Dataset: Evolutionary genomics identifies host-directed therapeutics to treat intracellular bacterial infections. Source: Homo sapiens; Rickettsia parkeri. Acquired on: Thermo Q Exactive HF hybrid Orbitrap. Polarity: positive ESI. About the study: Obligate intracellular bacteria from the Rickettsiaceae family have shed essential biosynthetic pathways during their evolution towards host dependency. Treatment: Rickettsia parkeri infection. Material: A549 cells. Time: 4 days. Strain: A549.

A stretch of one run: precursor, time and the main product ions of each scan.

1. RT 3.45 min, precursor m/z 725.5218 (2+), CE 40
[133.0871, 100]
[177.1128, 47]
[301.7954, 36]
[166.8803, 20]
[208.1665, 19]
[114.9992, 19]
[155.0996, 18]

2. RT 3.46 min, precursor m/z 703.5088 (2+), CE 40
[133.0864, 100]
[177.1129, 54]
[301.7792, 53]
[184.0742, 29]
[221.1394, 26]
[406.4052, 23]
[97.1024, 18]
[309.1917, 17]
[424.3140, 17]
[615.0757, 16]
[233.5048, 15]
[655.7498, 15]
[181.2611, 14]
[575.7563, 14]
[108.8532, 13]

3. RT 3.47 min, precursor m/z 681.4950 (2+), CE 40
[133.0867, 100]
[177.1130, 51]
[221.1389, 39]
[199.1253, 27]
[117.0920, 22]
[325.5041, 13]
[95.8455, 13]
[123.8628, 12]

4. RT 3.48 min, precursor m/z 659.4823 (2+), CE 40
[133.0863, 100]
[177.1123, 48]
[221.1395, 29]
[243.1525, 13]
[97.1022, 12]
[385.3711, 11]
[123.8734, 11]
[93.8894, 10]
[301.8099, 10]
[196.5428, 10]
[169.8355, 9]
[178.9144, 9]
[92.9595, 8]

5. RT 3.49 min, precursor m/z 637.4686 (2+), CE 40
[89.0605, 100]
[133.0860, 59]
[177.1129, 28]
[301.7913, 26]
[221.1394, 19]
[117.0913, 11]
[116.6432, 10]
[102.0690, 10]
[991.2638, 8]
[102.0496, 8]
[276.6385, 8]
[88.1128, 8]
[107.4505, 7]
[132.3728, 7]
[98.9210, 7]

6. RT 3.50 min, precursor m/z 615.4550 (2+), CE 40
[89.0605, 100]
[133.0865, 46]
[177.1123, 37]
[221.1394, 19]
[87.0450, 16]
[301.7798, 9]
[742.2796, 9]
[111.1173, 8]
[327.2006, 8]
[1054.1853, 8]
[353.3517, 8]
[213.4364, 7]

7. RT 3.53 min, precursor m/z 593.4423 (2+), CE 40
[89.0605, 100]
[133.0863, 52]
[177.1124, 37]
[221.1396, 26]
[87.0451, 21]
[301.7798, 13]
[301.8168, 12]
[199.1264, 10]
[85.1022, 10]
[102.0678, 9]
[341.3397, 8]
[83.0864, 8]
[685.0570, 8]
[97.1018, 8]
[311.2577, 7]
[204.9854, 7]
[265.2808, 7]
[335.8732, 7]

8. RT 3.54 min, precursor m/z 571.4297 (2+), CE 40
[89.0605, 100]
[133.0862, 48]
[177.1128, 23]
[87.0448, 15]
[221.1394, 13]
[85.1018, 11]
[199.1254, 11]
[904.7024, 7]
[117.0913, 6]
[301.7827, 5]
[131.0697, 5]
[612.6752, 5]
[124.8323, 5]
[191.2400, 5]
[96.5678, 4]
[556.4576, 4]
[120.3616, 4]
[177.6215, 4]

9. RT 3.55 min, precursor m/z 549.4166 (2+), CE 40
[89.0605, 100]
[133.0861, 60]
[177.1127, 29]
[301.7902, 20]
[221.1383, 18]
[87.0448, 14]
[85.1020, 13]
[199.1255, 12]
[83.0862, 8]
[80.0550, 7]
[155.0991, 5]
[825.7639, 5]
[97.1018, 5]
[243.1523, 5]
[770.9906, 5]
[131.0705, 5]
[85.4662, 5]
[197.6992, 4]

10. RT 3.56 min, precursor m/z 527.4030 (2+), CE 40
[89.0605, 100]
[133.0861, 47]
[73.0295, 20]
[177.1133, 19]
[221.1389, 18]
[85.1022, 12]
[301.7934, 11]
[87.0451, 11]
[328.2073, 9]
[127.6714, 8]
[199.1266, 8]
[653.4270, 8]
[77.6274, 7]
[777.1105, 7]
[117.6160, 7]
[327.2043, 7]
[566.6869, 7]
[175.7506, 6]

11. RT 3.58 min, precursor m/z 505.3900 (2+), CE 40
[89.0606, 100]
[133.0861, 44]
[301.7928, 39]
[177.1127, 28]
[71.0866, 22]
[73.0296, 20]
[85.1023, 14]
[199.1258, 13]
[221.1399, 11]
[102.0681, 9]
[77.6325, 9]
[170.3181, 9]
[646.4925, 9]
[106.8401, 8]
[280.7991, 8]
[97.1019, 8]
[296.7296, 8]
[195.0195, 8]

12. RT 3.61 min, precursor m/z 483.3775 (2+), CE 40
[89.0605, 100]
[133.0867, 54]
[71.0866, 31]
[221.1396, 23]
[73.0295, 22]
[177.1132, 19]
[85.1024, 13]
[283.1760, 13]
[340.2104, 13]
[301.7901, 11]
[88.1134, 11]
[483.3739, 10]
[690.5896, 9]
[102.0689, 9]
[70.4904, 8]
[68.4391, 8]
[67.2564, 8]
[142.8000, 8]

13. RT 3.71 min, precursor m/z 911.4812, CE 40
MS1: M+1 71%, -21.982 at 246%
[124.9380, 100]
[911.4828, 60]
[509.2053, 42]
[142.9485, 33]
[198.9749, 24]
[527.2157, 11]
[301.8128, 8]
[301.7732, 5]
[176.9939, 5]
[206.7834, 3]
[67.0553, 3]
[184.0736, 3]

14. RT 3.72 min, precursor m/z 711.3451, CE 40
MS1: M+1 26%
[301.7939, 100]
[59.0613, 78]
[387.8039, 37]
[53.9122, 32]

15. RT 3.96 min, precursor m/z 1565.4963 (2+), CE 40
[1565.4851, 100]
[421.2811, 6]
[308.1978, 5]
[227.1759, 5]
[1072.7128, 3]
[676.4349, 3]
[534.3676, 3]
[2057.2637, 3]
[1406.4237, 3]
[642.2758, 2]
[605.4093, 2]
[2058.2441, 2]
[301.7796, 2]
[393.2846, 2]
[496.3575, 2]
[324.2302, 2]
[228.1741, 2]
[266.1492, 2]

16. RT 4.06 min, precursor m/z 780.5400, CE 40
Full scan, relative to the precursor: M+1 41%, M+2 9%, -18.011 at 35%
[184.0737, 100]
[86.0973, 32]
[125.0003, 19]
[60.0818, 5]
[222.0888, 5]
[71.0738, 4]
[58.0661, 4]
[59.0739, 4]

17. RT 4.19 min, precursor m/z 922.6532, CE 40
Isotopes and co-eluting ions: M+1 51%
[102.1284, 100]
[85.1020, 6]
[339.2894, 4]
[385.2732, 4]

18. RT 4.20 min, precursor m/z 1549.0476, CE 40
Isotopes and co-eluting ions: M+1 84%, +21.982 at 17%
[184.0738, 100]
[728.5244, 26]
[125.0003, 21]

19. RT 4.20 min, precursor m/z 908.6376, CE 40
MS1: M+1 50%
[88.1128, 100]

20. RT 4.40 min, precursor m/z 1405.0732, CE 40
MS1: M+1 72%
[184.0737, 100]
[125.0003, 18]
[704.5238, 12]
[701.5599, 8]
[1405.0735, 6]
[98.9848, 5]

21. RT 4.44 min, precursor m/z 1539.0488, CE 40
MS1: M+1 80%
[184.0738, 100]
[704.5242, 34]
[125.0003, 19]

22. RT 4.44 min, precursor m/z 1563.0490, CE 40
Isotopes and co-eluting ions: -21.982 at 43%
[184.0738, 100]
[704.5242, 27]
[125.0003, 19]

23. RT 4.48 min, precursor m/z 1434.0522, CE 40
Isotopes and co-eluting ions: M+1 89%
[184.0734, 100]
[125.0001, 21]
[730.5385, 17]
[704.5230, 16]
[1434.0542, 12]
[98.9847, 5]

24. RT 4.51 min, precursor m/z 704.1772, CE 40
[184.0737, 100]
[86.0972, 20]
[125.0003, 14]
[60.0817, 4]

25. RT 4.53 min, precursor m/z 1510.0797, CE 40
[184.0736, 100]
[125.0002, 22]
[730.5392, 16]
[780.5548, 16]
[1510.0885, 9]

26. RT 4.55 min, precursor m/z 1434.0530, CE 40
[184.0737, 100]
[125.0002, 23]
[730.5395, 16]
[704.5241, 16]
[1434.0568, 12]
[98.9849, 6]

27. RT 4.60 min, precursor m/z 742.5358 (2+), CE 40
[184.0737, 100]
[125.0002, 15]
[742.5399, 14]

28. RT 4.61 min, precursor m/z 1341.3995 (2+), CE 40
[211.1445, 100]
[310.2128, 53]
[933.6134, 40]
[1252.8431, 39]
[199.1809, 38]
[763.5074, 34]
[1749.1760, 34]
[228.1347, 33]
[1748.1918, 33]
[862.5773, 29]
[227.1755, 29]
[242.1501, 29]
[1202.7894, 27]
[1820.2239, 26]
[1253.8441, 25]
[559.3618, 25]
[1315.8759, 23]
[438.2707, 23]

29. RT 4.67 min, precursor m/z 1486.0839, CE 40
[184.0734, 100]
[125.0001, 22]
[756.5544, 17]
[730.5386, 17]
[1486.0857, 13]

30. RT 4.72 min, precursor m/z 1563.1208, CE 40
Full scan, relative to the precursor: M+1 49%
[184.0737, 100]
[125.0002, 24]
[1563.1207, 11]
[807.5736, 9]
[756.5555, 8]
[806.5712, 7]
[757.5575, 7]
[185.0770, 6]
